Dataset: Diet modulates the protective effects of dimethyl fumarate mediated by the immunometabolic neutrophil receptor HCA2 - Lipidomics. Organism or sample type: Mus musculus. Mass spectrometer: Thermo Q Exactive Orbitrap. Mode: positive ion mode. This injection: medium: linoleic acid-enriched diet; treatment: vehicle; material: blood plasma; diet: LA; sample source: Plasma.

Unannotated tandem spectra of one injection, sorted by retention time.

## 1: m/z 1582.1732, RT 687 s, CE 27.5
strong (>30%): 184.074 625.519
medium (5-30%): 146.982 808.586 749.515 626.523 796.592 603.538 613.515 1491.654 809.582 604.550 1159.542 750.518
weak (<5%): 599.497 499.217 388.835 198.089 377.614 300.355 257.513 260.854

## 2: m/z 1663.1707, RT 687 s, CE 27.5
strong (>30%): 625.516 808.587 146.982 749.511 626.520 809.585
medium (5-30%): 750.518 603.538 184.074 604.540 198.089 627.543 651.183 367.552 340.568 331.159 317.402 233.693
weak (<5%): 157.057 127.180

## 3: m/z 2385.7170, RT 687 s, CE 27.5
strong (>30%): 625.518 808.588 626.523 749.513 809.588
medium (5-30%): 750.520 184.074 603.539 810.589 1470.473 627.526 812.508 604.545 452.841 237.864 203.751 246.687

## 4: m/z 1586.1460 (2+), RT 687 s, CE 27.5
strong (>30%): 808.582 625.519 749.514 809.590 626.522 750.517
medium (5-30%): 786.607 507.177 603.530 2877.767 1590.408 788.609 760.712 811.594 1087.616 910.532 922.199 604.546 984.818 542.945 430.688 228.094

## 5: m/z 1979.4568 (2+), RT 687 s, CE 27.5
strong (>30%): 808.583 749.513 625.518 809.589 626.522
medium (5-30%): 750.515 786.605 603.538 1601.074 604.538 1443.360 1496.049 1065.149 605.184 378.283

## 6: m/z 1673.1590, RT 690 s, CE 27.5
strong (>30%): 625.518 146.982 626.527 749.515 808.588 809.584 603.541
medium (5-30%): 184.074 750.513 604.542 1425.054 1486.389 806.748 565.677 410.277 840.775 605.378 158.299 132.653 126.808

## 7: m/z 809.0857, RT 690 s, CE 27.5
strong (>30%): 146.982 625.519 86.097
medium (5-30%): 603.536 749.516 626.526 184.074 91.952
weak (<5%): 95.086 81.070

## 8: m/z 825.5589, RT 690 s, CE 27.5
strong (>30%): 184.074
medium (5-30%): 185.078 86.097
weak (<5%): 162.956

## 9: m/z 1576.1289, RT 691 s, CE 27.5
strong (>30%): 184.074
medium (5-30%): 625.517 185.078 749.509 146.982 808.586 186.078 603.537
weak (<5%): 626.526 124.999

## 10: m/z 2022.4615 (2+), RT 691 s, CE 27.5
strong (>30%): 808.585 625.516 749.512 809.594
medium (5-30%): 626.525 750.517 2379.492 2253.285 1637.788 630.566 1027.094 286.058 283.696

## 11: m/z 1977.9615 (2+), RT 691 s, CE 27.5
strong (>30%): 808.586 625.520 809.595 749.513
medium (5-30%): 750.518 626.521 603.534 786.600 2353.810 1534.038 2233.136 1573.637 1336.497 893.223 435.513 525.834 325.360 313.107 356.985

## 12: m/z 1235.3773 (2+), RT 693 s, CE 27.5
strong (>30%): 808.585 625.520 749.511 809.591 626.523 750.515
medium (5-30%): 603.539 589.325 604.544 510.246 567.661 338.866 446.286 630.279
weak (<5%): 201.394

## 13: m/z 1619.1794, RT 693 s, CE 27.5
strong (>30%): 625.521 146.982 749.512 808.590 184.074 649.522 675.538
medium (5-30%): 626.520 750.517 650.517 603.535 809.582 1297.353 331.422 467.436 198.090 383.354 254.543 170.918 147.028 176.472 126.672

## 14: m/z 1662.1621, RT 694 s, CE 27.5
strong (>30%): 625.519 808.587 749.512 146.982 184.074
medium (5-30%): 603.537 675.536 1504.142 1508.873 882.825 477.702 676.536 651.531 395.197 253.641 174.273 209.503 184.599

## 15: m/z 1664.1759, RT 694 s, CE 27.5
strong (>30%): 625.518 146.982 626.527 749.511 184.074 675.529 808.584 809.596 750.517 810.584
medium (5-30%): 627.532 210.132 172.501 181.603 156.380 148.000 119.759

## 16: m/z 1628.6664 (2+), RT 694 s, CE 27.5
strong (>30%): 808.580 625.520 749.513 675.541 676.537
medium (5-30%): 859.602 858.599 603.537 749.644 701.546 663.962 540.275 271.241 304.315

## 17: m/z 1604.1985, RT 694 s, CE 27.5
strong (>30%): 184.074 759.527
medium (5-30%): 146.982 625.523 676.545 749.513 675.532 808.587 677.550 1405.667 1179.320 799.531 603.543 372.171 124.999 224.302 228.138 157.088 135.719
weak (<5%): 185.511 157.173 194.453

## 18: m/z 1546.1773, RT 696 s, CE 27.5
strong (>30%): 184.074
weak (<5%): 760.585 935.260 980.356

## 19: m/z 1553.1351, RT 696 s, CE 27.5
strong (>30%): 625.521 626.524 146.982 750.519 809.587 808.586 749.512 184.074 603.536
medium (5-30%): 775.538 348.727 330.517 384.430 255.340 207.809 211.629 151.612 152.719 118.871 148.575 116.631 106.975

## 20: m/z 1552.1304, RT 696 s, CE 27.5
strong (>30%): 625.520 749.507 146.982 808.586
medium (5-30%): 603.538 184.074 1194.096 821.792 388.098 370.891 269.021 200.811 239.235
weak (<5%): 193.497 112.576 112.997

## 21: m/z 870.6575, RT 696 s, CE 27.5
strong (>30%): 184.074
medium (5-30%): 91.950 86.097
weak (<5%): 687.536 473.169

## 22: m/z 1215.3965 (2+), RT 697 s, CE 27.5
strong (>30%): 625.519 808.588 184.074 651.538 626.524 603.534 749.513 834.612 2318.171 1492.437 1687.398 471.679 809.595 652.537 808.854 643.264
medium (5-30%): 236.543 292.319 354.477

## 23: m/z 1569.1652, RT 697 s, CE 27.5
strong (>30%): 184.074
medium (5-30%): 496.296 146.982 770.634 323.788 254.556 126.669 125.532 109.191

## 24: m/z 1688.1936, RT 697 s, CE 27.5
strong (>30%): 146.982 675.542 184.074 1401.827 800.534 775.530 835.594 651.533 1115.439 731.822 721.586 441.045 627.943 224.666 310.653 358.505 313.576 425.456 338.675 253.511 304.315 136.713

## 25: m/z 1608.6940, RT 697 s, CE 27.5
strong (>30%): 184.074
medium (5-30%): 146.982 651.536
weak (<5%): 613.522 185.077 125.000 775.528 737.513 625.514

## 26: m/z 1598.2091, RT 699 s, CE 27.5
strong (>30%): 184.074

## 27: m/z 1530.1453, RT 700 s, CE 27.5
strong (>30%): 184.074
medium (5-30%): 185.077
weak (<5%): 125.000

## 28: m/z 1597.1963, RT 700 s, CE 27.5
strong (>30%): 184.074
weak (<5%): 185.077

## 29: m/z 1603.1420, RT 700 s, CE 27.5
strong (>30%): 184.074 675.534
medium (5-30%): 676.541 799.528 146.982 800.536 185.077 858.605 651.537 859.614 652.539 1306.219 1163.594 653.550 186.077
weak (<5%): 124.999 605.063 264.390 262.501 357.423 320.868 294.058

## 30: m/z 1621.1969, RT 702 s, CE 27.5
strong (>30%): 184.074 146.982 625.517 651.535
medium (5-30%): 652.538 775.537 834.604 626.526 808.586 749.511 776.534 835.604 629.557 806.042 869.280 415.969 468.961 272.684 186.773 257.520 243.376
weak (<5%): 125.321
